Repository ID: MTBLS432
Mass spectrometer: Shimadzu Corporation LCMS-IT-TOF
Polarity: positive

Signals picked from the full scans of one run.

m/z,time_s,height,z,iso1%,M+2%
197.962,1241,3.1e5,-,-,-
134.892,1243,5.6e4,-,-,-
91.001,1244,1.8e5,-,-,-
113.223,1245,2.0e4,-,-,-
113.223,1254,1.7e4,-,-,-
113.223,1265,2.3e4,-,-,-
142.931,1271,3.6e4,-,-,-
91.001,1274,1.9e5,-,-,-
145.926,1275,7.3e4,-,-,-
180.973,1279,1.8e5,-,-,-
125.926,1284,7.4e4,-,-,-
186.000,1284,6.5e4,-,-,-
142.931,1299,4.6e4,-,-,-
134.891,1307,2.4e4,-,-,-
158.989,1310,2.2e5,-,-,-
154.974,1318,4.0e4,-,-,-
125.926,1321,5.0e4,-,-,-
113.987,1328,3.3e4,-,-,-
125.926,1349,3.4e4,-,-,-
99.919,1364,2.0e4,-,-,-
158.991,1367,2.4e5,-,-,-
145.926,1369,7.3e4,-,-,-
154.975,1372,3.8e4,-,-,-
146.969,1375,4.3e4,-,-,-
100.932,1377,4.2e4,-,-,-
129.968,1379,2.0e4,-,-,-
142.931,1380,2.3e4,-,-,-
158.990,1387,1.9e5,-,-,-
100.928,1387,3.7e4,-,-,-
142.931,1390,2.4e4,-,-,-
100.932,1394,5.0e4,-,-,-
100.928,1401,8.8e4,-,-,-
146.969,1404,3.7e4,-,-,-
186.002,1405,1.2e5,-,-,-
125.926,1406,5.6e4,-,-,-
142.931,1409,3.3e4,-,-,-
158.993,1413,1.9e5,-,-,-
186.005,1413,1.4e5,-,-,-
100.932,1424,8.5e4,-,-,-
125.926,1424,3.7e4,-,-,-
99.919,1426,3.0e4,-,-,-
186.000,1429,1.3e5,-,-,-
146.963,1429,5.3e4,-,-,-
158.989,1431,2.1e5,-,-,-
91.001,1433,1.7e5,-,-,-
146.969,1436,5.0e4,-,-,-
125.926,1439,3.7e4,-,-,-
145.924,1441,9.2e4,-,-,-
146.963,1444,3.8e4,-,-,-
113.987,1444,3.7e4,-,-,-
113.223,1444,2.0e4,-,-,-
100.927,1467,6.6e4,-,-,-
145.926,1468,4.0e4,-,-,-
142.931,1471,1.7e4,-,-,-
197.962,1476,7.3e5,-,-,-
144.923,1477,1.1e6,-,-,-
100.930,1477,1.7e5,-,-,-
145.922,1477,1.4e5,-,-,-
180.973,1478,1.5e6,-,-,-
192.929,1479,4.6e5,-,-,-
158.992,1480,2.5e5,-,-,-
113.223,1480,1.8e4,-,-,-
91.173,1483,2.4e4,-,-,-
134.865,1484,1.1e5,-,-,-
132.867,1484,1.1e5,-,-,-
178.048,1487,1.0e5,-,-,-
92.003,1489,9.2e4,-,-,-
191.929,1490,6.7e4,-,-,-
197.071,1490,3.7e4,-,-,-
152.980,1492,7.0e4,-,-,-
180.974,1493,4.3e5,-,-,-
190.928,1495,1.4e6,-,-,-
178.978,1495,2.1e5,-,-,-
174.963,1495,3.0e4,-,-,-
191.184,1495,2.0e4,-,-,-
146.939,1496,1.4e5,-,-,-
154.974,1496,1.1e5,-,-,-
188.931,1497,4.7e4,-,-,-
93.004,1500,3.0e4,-,-,-
192.931,1507,7.1e4,-,-,-
113.987,1508,3.0e4,-,-,-
90.941,1509,2.1e4,-,-,-
178.052,1510,1.0e5,-,-,-
178.978,1517,3.4e4,-,-,-
91.118,1520,1.7e4,-,-,-
178.051,1521,6.9e4,-,-,-
192.931,1521,2.4e4,-,-,-
113.223,1523,2.0e4,-,-,-
146.941,1525,2.4e4,-,-,-
92.003,1534,4.0e4,-,-,-
178.045,1540,4.0e4,-,-,-
180.972,1543,3.4e4,-,-,-
174.956,1546,5.9e4,-,-,-
178.978,1549,2.4e4,-,-,-
113.987,1560,3.0e4,-,-,-
178.051,1566,8.0e4,-,-,-
174.956,1568,5.6e4,-,-,-
113.987,1576,3.0e4,-,-,-
180.972,1580,4.0e4,-,-,-
92.004,1585,6.7e4,-,-,-
113.223,1585,2.1e4,-,-,-
190.928,1587,2.0e5,-,-,-
178.050,1593,9.8e4,-,-,-
158.990,1597,3.9e5,-,-,-
129.020,1603,3.7e4,-,-,-
113.986,1603,3.7e4,-,-,-
154.967,1608,2.7e4,-,-,-
180.979,1608,2.7e4,-,-,-
113.174,1615,2.0e4,-,-,-
129.020,1619,2.7e4,-,-,-
113.987,1621,3.0e4,-,-,-
178.051,1625,7.7e4,-,-,-
174.956,1628,5.8e4,-,-,-
91.118,1630,2.0e4,-,-,-
158.990,1632,3.7e5,-,-,-
129.020,1632,3.4e4,-,-,-
113.223,1639,2.4e4,-,-,-
178.051,1647,7.3e4,-,-,-
174.957,1650,4.7e4,-,-,-
92.005,1654,9.7e4,-,-,-
91.118,1668,2.1e4,-,-,-
129.020,1673,2.7e4,-,-,-
178.045,1674,4.7e4,-,-,-
190.929,1681,1.3e5,-,-,-
180.972,1683,3.7e4,-,-,-
178.045,1702,3.2e4,-,-,-
